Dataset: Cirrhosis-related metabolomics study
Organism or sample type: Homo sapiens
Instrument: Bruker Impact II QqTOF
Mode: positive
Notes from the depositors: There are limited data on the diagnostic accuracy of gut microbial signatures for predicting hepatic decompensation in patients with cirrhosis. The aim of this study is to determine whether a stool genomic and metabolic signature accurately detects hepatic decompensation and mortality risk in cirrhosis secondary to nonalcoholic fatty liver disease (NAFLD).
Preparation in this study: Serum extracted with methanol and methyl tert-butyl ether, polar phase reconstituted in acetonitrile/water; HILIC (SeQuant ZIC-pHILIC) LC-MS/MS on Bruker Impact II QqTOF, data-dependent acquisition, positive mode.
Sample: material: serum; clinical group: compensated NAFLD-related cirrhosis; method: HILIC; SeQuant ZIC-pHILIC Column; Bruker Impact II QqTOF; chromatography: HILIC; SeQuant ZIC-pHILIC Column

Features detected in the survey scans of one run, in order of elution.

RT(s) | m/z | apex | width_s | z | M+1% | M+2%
1321 | 177.013 | 6.4e2 | 5 | - | - | -
1321 | 173.991 | 5.9e2 | 3 | - | - | -
1321 | 305.972 | 7.3e2 | 3 | - | - | -
1323 | 235.056 | 3.5e2 | 2 | - | - | -
1325 | 126.061 | 6.4e2 | 4 | - | - | -
1327 | 175.033 | 8.1e2 | 19 | - | - | -
1327 | 140.073 | 6.5e2 | 5 | - | - | -
1330 | 73.068 | 4.9e2 | 2 | - | - | -
1330 | 305.974 | 7.1e2 | 7 | - | - | -
1330 | 173.991 | 6.3e2 | 12 | - | - | -
1331 | 128.076 | 6.4e2 | 13 | - | - | -
1332 | 175.033 | 8.2e2 | 18 | - | - | -
1332 | 315.241 | 6.5e2 | 2 | - | - | -
1332 | 140.074 | 6.8e2 | 9 | - | - | -
1333 | 125.076 | 6.3e2 | 5 | - | - | -
1334 | 177.013 | 5.2e2 | 3 | - | - | -
1334 | 329.221 | 5.0e2 | 3 | - | - | -
1335 | 163.024 | 7.4e2 | 52 | - | - | -
1339 | 125.076 | 6.1e2 | 5 | - | - | -
1339 | 329.217 | 5.0e2 | 6 | - | - | -
1341 | 217.046 | 5.7e2 | 5 | - | - | -
1343 | 305.973 | 6.6e2 | 14 | - | - | -
1345 | 173.991 | 5.0e2 | 10 | - | - | -
1346 | 125.076 | 4.2e2 | 2 | - | - | -
1347 | 140.073 | 5.9e2 | 4 | - | - | -
1349 | 305.973 | 7.7e2 | 6 | - | - | -
1349 | 116.991 | 4.9e2 | 5 | - | - | -
1351 | 159.002 | 7.5e2 | 41 | - | - | -
1354 | 72.084 | 5.1e2 | 2 | - | - | -
1356 | 329.215 | 3.4e2 | 3 | - | - | -
1357 | 125.076 | 5.5e2 | 13 | - | - | -
1357 | 116.991 | 6.1e2 | 6 | - | - | -
1357 | 329.220 | 5.0e2 | 5 | - | - | -
1358 | 177.013 | 5.0e2 | 4 | - | - | -
1360 | 157.023 | 1.0e3 | 21 | - | - | -
1360 | 143.059 | 4.5e2 | 2 | - | - | -
1362 | 311.207 | 1.1e3 | 62 | - | - | -
1362 | 305.973 | 7.3e2 | 9 | - | - | -
1366 | 173.991 | 5.8e2 | 3 | - | - | -
1366 | 132.108 | 7.3e2 | 21 | - | - | -
1366 | 72.084 | 6.3e2 | 2 | - | - | -
1367 | 217.045 | 6.7e2 | 34 | - | - | -
1367 | 329.220 | 5.2e2 | 3 | - | - | -
1368 | 177.012 | 5.0e2 | 1 | - | - | -
1369 | 140.074 | 5.1e2 | 5 | - | - | -
1370 | 305.973 | 6.2e2 | 14 | - | - | -
1370 | 82.030 | 8.8e2 | 51 | - | - | -
1373 | 235.055 | 4.6e2 | 3 | - | - | -
1374 | 116.991 | 4.9e2 | 2 | - | - | -
1374 | 125.076 | 4.8e2 | 8 | - | - | -
1376 | 128.075 | 6.8e2 | 23 | - | - | -
1376 | 173.991 | 6.5e2 | 7 | - | - | -
1377 | 73.068 | 5.3e2 | 3 | - | - | -
1379 | 126.060 | 4.4e2 | 3 | - | - | -
1382 | 173.991 | 5.4e2 | 9 | - | - | -
1382 | 73.069 | 6.6e2 | 2 | - | - | -
1383 | 217.045 | 7.4e2 | 3 | - | - | -
1384 | 177.013 | 5.2e2 | 5 | - | - | -
1386 | 116.990 | 5.3e2 | 3 | - | - | -
1388 | 217.045 | 7.1e2 | 15 | - | - | -
1389 | 116.076 | 4.7e2 | 2 | - | - | -
1390 | 315.238 | 9.9e2 | 17 | - | - | -
1390 | 132.107 | 5.7e2 | 2 | - | - | -
1390 | 128.075 | 5.4e2 | 10 | - | - | -
1393 | 305.973 | 6.6e2 | 15 | - | - | -
1394 | 159.003 | 4.7e2 | 6 | - | - | -
1396 | 132.108 | 6.2e2 | 5 | - | - | -
1397 | 329.218 | 7.2e2 | 12 | - | - | -
1398 | 140.073 | 4.1e2 | 5 | - | - | -
1399 | 72.084 | 5.1e2 | 5 | - | - | -
1400 | 73.068 | 5.7e2 | 2 | - | - | -
1401 | 125.076 | 7.8e2 | 13 | - | - | -
1401 | 172.997 | 4.4e2 | 1 | - | - | -
1401 | 116.991 | 3.9e2 | 4 | - | - | -
1403 | 132.107 | 4.9e2 | 3 | - | - | -
1403 | 315.238 | 9.1e2 | 10 | - | - | -
1406 | 143.059 | 4.4e2 | 6 | - | - | -
1406 | 128.075 | 6.4e2 | 11 | - | - | -
1407 | 305.974 | 6.9e2 | 16 | - | - | -
1407 | 329.219 | 5.9e2 | 2 | - | - | -
1408 | 73.068 | 4.8e2 | 5 | - | - | -
1408 | 177.013 | 4.3e2 | 3 | - | - | -
1408 | 175.034 | 7.7e2 | 60 | - | - | -
1409 | 116.991 | 5.8e2 | 5 | - | - | -
1411 | 329.217 | 6.4e2 | 3 | - | - | -
1412 | 175.034 | 6.3e2 | 4 | - | - | -
1412 | 311.207 | 1.2e3 | 43 | - | - | -
1413 | 82.030 | 8.4e2 | 15 | - | - | -
1413 | 217.045 | 6.6e2 | 13 | - | - | -
1413 | 128.076 | 6.3e2 | 15 | - | - | -
1415 | 126.060 | 4.9e2 | 3 | - | - | -
1415 | 177.013 | 6.0e2 | 8 | - | - | -
1415 | 132.107 | 4.9e2 | 6 | - | - | -
1416 | 159.002 | 7.2e2 | 31 | - | - | -
1416 | 73.069 | 4.3e2 | 1 | - | - | -
1416 | 143.059 | 4.7e2 | 2 | - | - | -
1417 | 329.218 | 5.3e2 | 6 | - | - | -
1420 | 125.076 | 7.4e2 | 15 | - | - | -
1420 | 73.069 | 5.1e2 | 2 | - | - | -
1421 | 172.995 | 5.3e2 | 6 | - | - | -
1421 | 163.024 | 9.0e2 | 19 | - | - | -
1422 | 175.034 | 7.1e2 | 10 | - | - | -
1423 | 140.074 | 4.2e2 | 2 | - | - | -
1425 | 177.012 | 5.2e2 | 7 | - | - | -
1426 | 305.974 | 7.1e2 | 12 | - | - | -
1426 | 143.060 | 5.5e2 | 8 | - | - | -
1427 | 173.990 | 5.4e2 | 4 | - | - | -
1431 | 126.060 | 4.5e2 | 4 | - | - | -
1432 | 128.076 | 8.3e2 | 11 | - | - | -
1433 | 82.030 | 8.2e2 | 32 | - | - | -
1434 | 235.054 | 4.1e2 | 2 | - | - | -
1434 | 143.060 | 6.0e2 | 10 | - | - | -
1434 | 217.044 | 8.3e2 | 24 | - | - | -
1435 | 315.239 | 1.2e3 | 36 | - | - | -
1435 | 116.991 | 4.9e2 | 2 | - | - | -
1436 | 162.039 | 4.4e2 | 6 | - | - | -
1437 | 173.991 | 5.6e2 | 11 | - | - | -
1441 | 219.061 | 4.8e2 | 3 | - | - | -
1441 | 72.085 | 6.1e2 | 3 | - | - | -
1444 | 163.024 | 7.8e2 | 18 | - | - | -
1444 | 125.076 | 5.5e2 | 27 | - | - | -
1446 | 140.073 | 4.8e2 | 4 | - | - | -
1447 | 219.060 | 4.8e2 | 2 | - | - | -
1449 | 311.208 | 1.3e3 | 6 | - | - | -
1450 | 175.033 | 7.6e2 | 33 | - | - | -
1450 | 173.991 | 7.4e2 | 12 | - | - | -
1450 | 73.068 | 5.3e2 | 5 | - | - | -
1451 | 128.076 | 6.8e2 | 9 | - | - | -
1451 | 159.002 | 6.6e2 | 5 | - | - | -
1451 | 305.973 | 6.6e2 | 22 | - | - | -
1453 | 132.107 | 6.1e2 | 6 | - | - | -
1453 | 217.043 | 6.0e2 | 4 | - | - | -
1455 | 116.075 | 5.9e2 | 2 | - | - | -
1456 | 130.090 | 4.1e2 | 2 | - | - | -
1457 | 143.059 | 6.8e2 | 19 | - | - | -
1457 | 329.218 | 6.7e2 | 16 | - | - | -
1461 | 73.068 | 5.1e2 | 4 | - | - | -
1462 | 128.075 | 6.2e2 | 8 | - | - | -
1463 | 305.975 | 6.1e2 | 2 | - | - | -
1463 | 159.002 | 5.8e2 | 10 | - | - | -
1465 | 203.081 | 5.2e2 | 4 | - | - | -
1468 | 217.045 | 5.6e2 | 5 | - | - | -
1469 | 81.035 | 7.5e2 | 32 | - | - | -
1470 | 73.068 | 6.0e2 | 7 | - | - | -
1470 | 125.076 | 6.2e2 | 6 | - | - | -
1471 | 217.046 | 6.2e2 | 2 | - | - | -
1471 | 126.060 | 5.6e2 | 2 | - | - | -
1473 | 311.209 | 9.9e2 | 4 | - | - | -
1473 | 203.081 | 5.7e2 | 6 | - | - | -
1474 | 173.990 | 4.7e2 | 1 | - | - | -
1476 | 81.035 | 7.7e2 | 12 | - | - | -
1476 | 82.030 | 7.4e2 | 22 | - | - | -
1476 | 329.217 | 5.3e2 | 4 | - | - | -
1477 | 73.069 | 5.8e2 | 3 | - | - | -
1478 | 143.059 | 6.5e2 | 11 | - | - | -
1479 | 305.974 | 6.0e2 | 15 | - | - | -
1479 | 173.991 | 5.4e2 | 6 | - | - | -
1479 | 217.044 | 5.2e2 | 4 | - | - | -
1479 | 132.107 | 4.8e2 | 4 | - | - | -
1480 | 221.093 | 6.1e2 | 8 | - | - | -
1482 | 128.076 | 6.1e2 | 6 | - | - | -
1482 | 329.219 | 5.9e2 | 5 | - | - | -
1483 | 163.024 | 7.8e2 | 36 | - | - | -
1484 | 177.013 | 5.5e2 | 4 | - | - | -
1486 | 172.995 | 3.8e2 | 2 | - | - | -
1488 | 315.239 | 7.2e2 | 2 | - | - | -
1488 | 305.973 | 6.7e2 | 4 | - | - | -
1489 | 311.207 | 1.4e3 | 31 | - | - | -
1490 | 177.013 | 4.5e2 | 4 | - | - | -
1491 | 221.093 | 5.5e2 | 9 | - | - | -
1491 | 82.030 | 9.8e2 | 11 | - | - | -
1491 | 175.033 | 6.9e2 | 28 | - | - | -
1492 | 128.075 | 6.5e2 | 6 | - | - | -
1492 | 201.067 | 4.7e2 | 1 | - | - | -
1492 | 217.044 | 6.6e2 | 9 | - | - | -
1494 | 305.974 | 5.1e2 | 4 | - | - | -
1494 | 163.024 | 9.2e2 | 19 | - | - | -
1495 | 125.076 | 5.9e2 | 9 | - | - | -
1495 | 217.044 | 6.7e2 | 7 | - | - | -
1497 | 329.217 | 6.3e2 | 20 | - | - | -
1497 | 132.107 | 7.8e2 | 4 | - | - | -
1497 | 159.002 | 6.1e2 | 4 | - | - | -
1498 | 201.069 | 4.5e2 | 3 | - | - | -
1499 | 172.995 | 4.5e2 | 6 | - | - | -
1500 | 73.069 | 6.5e2 | 9 | - | - | -
1501 | 157.022 | 9.7e2 | 23 | - | - | -
1503 | 173.990 | 6.9e2 | 7 | - | - | -
1505 | 177.013 | 5.1e2 | 6 | - | - | -
1506 | 128.075 | 7.6e2 | 17 | - | - | -
1506 | 81.035 | 7.9e2 | 22 | - | - | -
1506 | 175.033 | 7.0e2 | 10 | - | - | -
1507 | 126.060 | 4.8e2 | 4 | - | - | -
1508 | 132.107 | 4.1e2 | 3 | - | - | -
1510 | 217.044 | 6.5e2 | 10 | - | - | -
1510 | 316.242 | 4.7e2 | 4 | - | - | -
1510 | 305.974 | 4.7e2 | 2 | - | - | -
1511 | 159.001 | 5.8e2 | 2 | - | - | -
1511 | 312.212 | 4.3e2 | 3 | - | - | -
1515 | 82.030 | 1.1e3 | 19 | - | - | -
1516 | 305.973 | 5.2e2 | 5 | - | - | -
